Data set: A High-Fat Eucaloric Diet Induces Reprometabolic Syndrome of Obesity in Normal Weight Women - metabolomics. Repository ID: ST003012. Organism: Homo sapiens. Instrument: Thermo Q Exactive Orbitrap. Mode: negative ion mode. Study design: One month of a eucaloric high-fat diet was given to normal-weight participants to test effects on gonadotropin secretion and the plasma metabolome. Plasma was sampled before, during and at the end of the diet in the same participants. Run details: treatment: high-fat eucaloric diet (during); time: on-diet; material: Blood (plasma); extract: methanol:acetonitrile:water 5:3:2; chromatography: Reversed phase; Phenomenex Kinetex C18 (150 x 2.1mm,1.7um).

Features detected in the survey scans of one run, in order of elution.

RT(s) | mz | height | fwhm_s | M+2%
277 | 212.961 | 1.1e4 | 5 | -
277 | 155.009 | 1.1e4 | 5 | -
277 | 116.934 | 1.0e4 | 22 | -
277 | 152.977 | 9.3e3 | 4 | -
277 | 131.035 | 2.2e4 | 5 | -
278 | 116.924 | 5.3e4 | 5 | -
279 | 172.965 | 1.3e4 | 7 | -
279 | 202.903 | 1.0e4 | 3 | -
279 | 116.924 | 4.7e4 | 20 | -
279 | 135.044 | 1.2e4 | 14 | -
279 | 201.904 | 1.0e4 | 13 | -
279 | 125.071 | 9.9e3 | 17 | -
279 | 175.953 | 9.5e3 | 5 | -
280 | 131.035 | 2.2e4 | 7 | -
280 | 126.066 | 1.1e4 | 5 | -
280 | 192.041 | 1.0e4 | 8 | -
280 | 156.029 | 9.6e3 | 9 | -
281 | 94.982 | 1.7e4 | 7 | -
281 | 83.026 | 1.4e4 | 3 | -
281 | 183.052 | 9.6e3 | 10 | -
282 | 256.919 | 1.1e4 | 14 | -
283 | 157.005 | 1.1e4 | 12 | -
284 | 172.964 | 1.1e4 | 3 | -
284 | 256.927 | 1.1e4 | 15 | -
284 | 177.967 | 9.7e3 | 5 | -
284 | 115.998 | 9.2e3 | 3 | -
285 | 83.026 | 1.4e4 | 7 | -
285 | 160.935 | 1.3e4 | 12 | -
285 | 147.040 | 1.2e4 | 13 | -
285 | 292.946 | 1.0e4 | 12 | -
285 | 200.067 | 1.0e4 | 3 | -
285 | 141.091 | 1.0e4 | 11 | -
285 | 171.077 | 1.1e4 | 12 | -
285 | 194.988 | 1.0e4 | 10 | -
286 | 105.029 | 1.0e4 | 13 | -
286 | 188.887 | 1.2e4 | 8 | -
288 | 131.035 | 1.6e4 | 7 | -
288 | 124.003 | 1.5e4 | 29 | -
288 | 172.949 | 1.2e4 | 3 | -
288 | 124.998 | 1.1e4 | 16 | -
